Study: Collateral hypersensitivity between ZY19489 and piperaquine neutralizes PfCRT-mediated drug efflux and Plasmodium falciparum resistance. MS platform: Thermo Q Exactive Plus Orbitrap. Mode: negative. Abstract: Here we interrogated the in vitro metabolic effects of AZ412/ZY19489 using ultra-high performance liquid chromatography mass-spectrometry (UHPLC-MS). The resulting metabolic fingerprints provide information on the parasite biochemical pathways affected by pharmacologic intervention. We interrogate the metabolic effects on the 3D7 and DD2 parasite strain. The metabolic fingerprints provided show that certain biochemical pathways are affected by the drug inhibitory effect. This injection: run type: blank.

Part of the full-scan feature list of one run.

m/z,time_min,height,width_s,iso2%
398.211,19.59,1.3e5,6,-
384.196,19.59,1.2e5,6,-
681.519,19.59,1.0e5,5,-
461.183,19.59,9.6e4,5,-
680.597,19.59,6.7e4,5,-
703.540,19.60,3.6e5,5,-
595.507,19.60,2.9e5,4,-
263.130,19.60,2.8e5,7,-
336.292,19.60,1.4e5,5,-
658.443,19.60,8.8e4,4,-
331.261,19.60,7.4e4,6,-
591.440,19.60,7.3e4,4,-
257.177,19.60,6.6e4,5,-
342.322,19.60,6.3e4,18,-
495.261,19.60,5.7e4,2,-
358.225,19.60,2.6e5,54,-
568.435,19.60,1.5e5,6,-
617.419,19.60,1.1e5,3,-
631.435,19.60,9.0e4,4,-
304.169,19.60,8.5e4,5,-
410.340,19.60,8.3e4,4,-
553.424,19.60,6.9e4,3,-
562.424,19.60,6.4e4,6,-
525.392,19.60,6.2e4,5,-
348.219,19.61,2.2e5,29,-
364.182,19.61,1.5e5,5,-
495.345,19.61,1.4e5,5,-
265.193,19.61,1.3e5,22,-
321.256,19.61,1.2e5,39,-
535.413,19.61,1.0e5,4,-
304.194,19.61,8.1e4,11,-
559.375,19.61,7.8e4,3,-
622.482,19.61,7.8e4,3,-
430.302,19.61,7.6e4,16,-
567.403,19.61,7.5e4,4,-
717.518,19.61,7.3e4,3,-
330.210,19.61,6.5e4,5,-
497.361,19.61,5.4e4,5,-
452.387,19.61,5.4e4,3,-
552.439,19.61,4.7e4,8,-
323.235,19.62,2.8e5,7,-
350.196,19.62,2.2e5,6,-
636.534,19.62,1.9e5,5,-
372.251,19.62,1.7e5,10,-
301.250,19.62,1.3e5,8,-
592.434,19.62,1.2e5,5,-
638.478,19.62,6.9e4,3,-
308.260,19.62,6.4e4,5,-
566.419,19.62,6.3e4,4,-
395.246,19.62,6.3e4,3,-
582.450,19.62,6.0e4,5,-
372.225,19.62,5.7e4,2,-
618.451,19.62,5.7e4,3,-
404.228,19.63,1.8e5,13,-
355.298,19.63,1.7e5,9,-
608.430,19.63,1.4e5,5,-
359.212,19.63,1.2e5,5,-
551.408,19.63,1.1e5,6,-
403.232,19.63,9.5e4,5,-
623.100,19.63,7.6e4,3,-
356.265,19.63,6.1e4,22,-
481.366,19.63,6.1e4,3,-
564.403,19.63,5.7e4,3,-
328.241,19.63,5.5e4,4,-
359.220,19.63,5.3e4,4,-
280.180,19.64,3.0e5,5,-
293.188,19.64,2.9e5,6,-
279.161,19.64,1.4e5,5,-
373.245,19.64,1.2e5,6,-
469.330,19.64,7.7e4,7,-
413.340,19.64,7.2e4,10,-
367.225,19.64,6.1e4,5,-
397.235,19.64,5.4e4,10,-
702.509,19.64,5.0e4,4,-
385.180,19.65,3.1e5,5,-
536.372,19.65,2.9e5,5,-
294.208,19.65,2.8e5,15,-
372.215,19.65,2.6e5,6,-
603.440,19.65,1.7e5,4,-
325.203,19.65,1.1e5,13,-
398.267,19.65,7.9e4,5,-
609.461,19.65,7.4e4,4,-
298.240,19.65,6.7e4,23,-
467.223,19.65,5.8e4,4,-
385.236,19.65,5.7e4,13,-
310.240,19.65,5.4e4,5,-
336.230,19.65,5.3e4,3,-
317.217,19.65,5.2e4,3,-
481.293,19.65,5.1e4,6,-
301.214,19.65,5.0e4,6,-
431.293,19.65,4.8e4,3,-
336.196,19.65,4.8e4,6,-
374.267,19.65,4.8e4,3,-
286.203,19.66,3.8e5,11,-
409.272,19.66,2.8e5,12,-
336.219,19.66,2.3e5,35,-
391.275,19.66,2.1e5,7,-
385.228,19.66,1.9e5,6,-
316.229,19.66,1.8e5,5,-
332.245,19.66,1.7e5,6,-
484.413,19.66,1.5e5,6,-
373.235,19.66,1.4e5,11,-
388.234,19.66,1.3e5,6,-
644.467,19.66,1.1e5,4,-
404.263,19.66,1.1e5,15,-
357.229,19.66,1.1e5,11,-
441.171,19.66,1.1e5,5,-
661.555,19.66,1.0e5,5,-
371.329,19.66,9.5e4,7,-
368.293,19.66,8.8e4,11,-
375.243,19.66,8.0e4,10,-
258.208,19.66,7.4e4,7,-
381.313,19.66,6.9e4,19,-
258.172,19.66,6.6e4,5,-
404.246,19.66,6.3e4,7,-
455.387,19.66,6.0e4,12,-
337.214,19.66,5.9e4,11,-
393.272,19.66,5.8e4,4,-
590.419,19.66,5.5e4,3,-
386.218,19.66,5.4e4,4,-
423.252,19.66,5.1e4,9,-
483.345,19.66,4.7e4,6,-
332.224,19.67,3.0e5,6,-
440.265,19.67,2.6e5,6,-
469.402,19.67,2.0e5,18,-
405.260,19.67,1.7e5,14,-
470.398,19.67,1.6e5,6,-
380.293,19.67,8.7e4,10,-
319.217,19.67,8.2e4,6,-
561.393,19.67,8.2e4,4,-
269.224,19.67,6.5e4,3,-
747.567,19.67,6.3e4,2,-
387.225,19.67,5.7e4,3,-
365.254,19.67,4.4e4,2,-
370.217,19.68,2.6e5,5,-
494.398,19.68,1.5e5,5,-
396.241,19.68,1.3e5,19,-
439.268,19.68,1.2e5,5,-
524.445,19.68,6.5e4,6,-
318.230,19.69,2.5e5,10,-
299.271,19.69,1.1e5,6,-
392.210,19.69,9.6e4,5,-
386.212,19.69,7.8e4,14,-
281.188,19.69,5.9e4,6,-
347.212,19.69,5.8e4,5,-
439.346,19.69,5.1e4,3,-
525.429,19.69,4.6e4,5,-
364.251,19.70,2.1e5,13,-
340.250,19.70,2.0e5,7,-
352.262,19.70,1.0e5,6,-
416.303,19.70,8.2e4,5,-
293.224,19.70,7.8e4,9,-
343.214,19.70,6.6e4,4,-
286.240,19.70,5.5e4,7,-
443.350,19.70,4.8e4,7,-
305.209,19.71,3.5e5,5,-
296.224,19.71,1.7e5,7,-
294.220,19.71,1.1e5,6,-
434.274,19.71,9.2e4,5,-
318.172,19.71,6.6e4,7,-
376.214,19.71,6.0e4,9,-
285.127,19.72,1.7e5,5,-
435.271,19.72,1.7e5,5,-
354.240,19.72,1.1e5,6,-
393.350,19.72,1.1e5,6,-
392.318,19.72,8.3e4,14,-
331.225,19.72,7.8e4,9,-
331.180,19.72,7.1e4,7,-
444.309,19.72,6.5e4,9,-
425.267,19.73,1.2e5,36,-
328.170,19.73,1.0e5,5,-
345.277,19.73,9.2e4,13,-
283.111,19.73,6.2e4,3,-
523.340,19.73,6.1e4,6,-
470.406,19.73,5.6e4,13,-
281.249,19.73,5.1e4,8,-
362.283,19.74,2.6e5,5,-
477.248,19.74,2.2e5,5,-
393.230,19.74,2.0e5,5,60
415.283,19.74,1.5e5,21,-
316.170,19.74,1.3e5,6,-
438.287,19.74,1.3e5,11,-
276.198,19.74,1.1e5,15,-
526.497,19.74,1.0e5,7,-
664.445,19.74,9.9e4,4,-
389.246,19.74,9.6e4,7,-
415.355,19.74,9.0e4,11,-
361.228,19.74,7.9e4,10,-
763.514,19.74,7.5e4,3,-
323.272,19.74,7.3e4,8,-
426.299,19.74,6.0e4,8,-
400.271,19.74,5.9e4,11,-
407.270,19.74,5.6e4,12,-
418.262,19.74,5.4e4,4,-
406.280,19.74,5.3e4,10,-
375.230,19.74,4.9e4,3,-
503.243,19.74,4.6e4,2,-
425.340,19.75,4.1e5,9,-
384.241,19.75,3.4e5,7,-
622.398,19.75,2.8e5,5,-
